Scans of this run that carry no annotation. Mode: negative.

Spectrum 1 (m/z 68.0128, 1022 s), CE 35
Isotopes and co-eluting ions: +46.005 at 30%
very strong: 68.0129 | strong: 50.0024 | weak: 65.9973

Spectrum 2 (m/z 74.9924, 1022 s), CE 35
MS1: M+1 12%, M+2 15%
very strong: 74.9925

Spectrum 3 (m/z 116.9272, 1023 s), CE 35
very strong: 116.9273 | strong: 99.9245 | medium: 73.0282 | weak: 90.0084

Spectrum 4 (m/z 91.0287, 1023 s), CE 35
very strong: 91.0289 74.9895 | strong: 50.0024 | medium: 67.0150

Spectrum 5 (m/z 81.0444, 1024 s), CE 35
very strong: 81.0445 | medium: 65.0132 | weak: 64.0180 55.9674

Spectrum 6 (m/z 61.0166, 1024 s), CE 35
very strong: 60.9918

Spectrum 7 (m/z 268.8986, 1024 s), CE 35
very strong: 268.8983 | weak: 264.9019 255.9154 255.9015 255.8863 254.9194 251.9112 250.8865 242.9218 242.8974 233.9201 229.9313 210.9073 194.9297 152.9164 136.9388 74.9924

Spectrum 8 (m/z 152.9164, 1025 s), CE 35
very strong: 152.9165 | medium: 78.9578 | weak: 134.9593 74.9925

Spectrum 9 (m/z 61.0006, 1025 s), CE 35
very strong: 60.9918

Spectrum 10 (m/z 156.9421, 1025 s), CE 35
very strong: 93.0526 90.9700 | medium: 130.0399 92.0493 79.9799 74.9925 | weak: 133.9840 78.9721

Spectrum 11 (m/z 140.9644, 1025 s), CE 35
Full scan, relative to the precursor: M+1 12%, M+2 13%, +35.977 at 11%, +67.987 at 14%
very strong: 74.9925 | medium: 63.9612

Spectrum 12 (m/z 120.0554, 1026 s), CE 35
very strong: 120.0555 | medium: 94.9918 65.0132 | weak: 105.0319 94.9257 61.9871

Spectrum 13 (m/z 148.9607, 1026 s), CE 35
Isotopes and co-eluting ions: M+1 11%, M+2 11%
very strong: 148.9608 74.9925

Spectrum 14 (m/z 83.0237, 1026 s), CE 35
very strong: 83.0238 | weak: 65.0133 63.9940 56.0003 51.9632

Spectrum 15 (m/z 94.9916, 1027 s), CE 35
very strong: 76.9687 | medium: 94.9917

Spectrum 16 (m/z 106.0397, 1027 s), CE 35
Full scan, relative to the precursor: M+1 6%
very strong: 106.0398 | medium: 65.0132 64.0180 | weak: 79.0288

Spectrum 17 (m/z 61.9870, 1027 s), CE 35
very strong: 61.9871 | strong: 61.9952 | weak: 60.9919

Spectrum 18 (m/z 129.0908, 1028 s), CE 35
very strong: 129.0907 | strong: 74.9925 65.0131 | medium: 127.1531 103.9185 78.0060 75.9797 58.9736 57.0162

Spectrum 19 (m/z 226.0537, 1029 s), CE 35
very strong: 226.0538 156.0115 57.0333 | strong: 141.0005 | medium: 152.9166 92.0492 74.9926

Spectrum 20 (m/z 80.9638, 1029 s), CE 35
very strong: 80.9639 | medium: 65.0132 | weak: 64.0180

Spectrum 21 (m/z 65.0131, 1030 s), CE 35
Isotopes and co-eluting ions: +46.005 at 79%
very strong: 65.0132 | weak: 64.9690 64.0054

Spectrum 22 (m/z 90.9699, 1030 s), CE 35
very strong: 90.9700 | medium: 74.9895 | weak: 70.0689 69.0874 59.9661 50.0023

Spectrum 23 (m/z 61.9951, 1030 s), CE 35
very strong: 61.9871 | strong: 61.9951 | weak: 60.9919

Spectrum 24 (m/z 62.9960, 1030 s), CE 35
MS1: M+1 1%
very strong: 62.9961 | weak: 60.9918

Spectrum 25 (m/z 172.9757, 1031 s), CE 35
very strong: 172.9759 132.9832 | strong: 154.9586 90.9701 74.9925 | medium: 154.9465 146.0348 132.0555 91.0289 65.0132 | weak: 146.0714 119.0239

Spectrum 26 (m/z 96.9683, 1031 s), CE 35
very strong: 79.9560 78.9577

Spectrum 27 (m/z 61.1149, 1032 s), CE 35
very strong: 60.9918

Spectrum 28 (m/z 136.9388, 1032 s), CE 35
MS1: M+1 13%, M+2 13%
very strong: 136.9390 | medium: 78.9578 | weak: 93.0333

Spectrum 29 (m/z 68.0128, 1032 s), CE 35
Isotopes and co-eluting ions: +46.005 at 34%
very strong: 68.0129 | strong: 50.0024 | weak: 65.9973

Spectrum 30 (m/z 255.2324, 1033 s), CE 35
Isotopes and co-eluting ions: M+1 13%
very strong: 255.2326 | weak: 251.9109 241.9242 228.9332 218.2154 218.2029 172.9756 148.9607 136.9388 78.9576 74.9925

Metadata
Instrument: Q Exactive
Sample: latitude and longitude as deposited: 48.15 N, 123.01 W; material: marine particulate matter on filter; time: 96 hours; dose: 90 nM; treatment: 13C7,15N-labelled homarine; setting: Puget Sound seawater, 8 m depth, summer; method: HILIC negative mode DDA
Dataset: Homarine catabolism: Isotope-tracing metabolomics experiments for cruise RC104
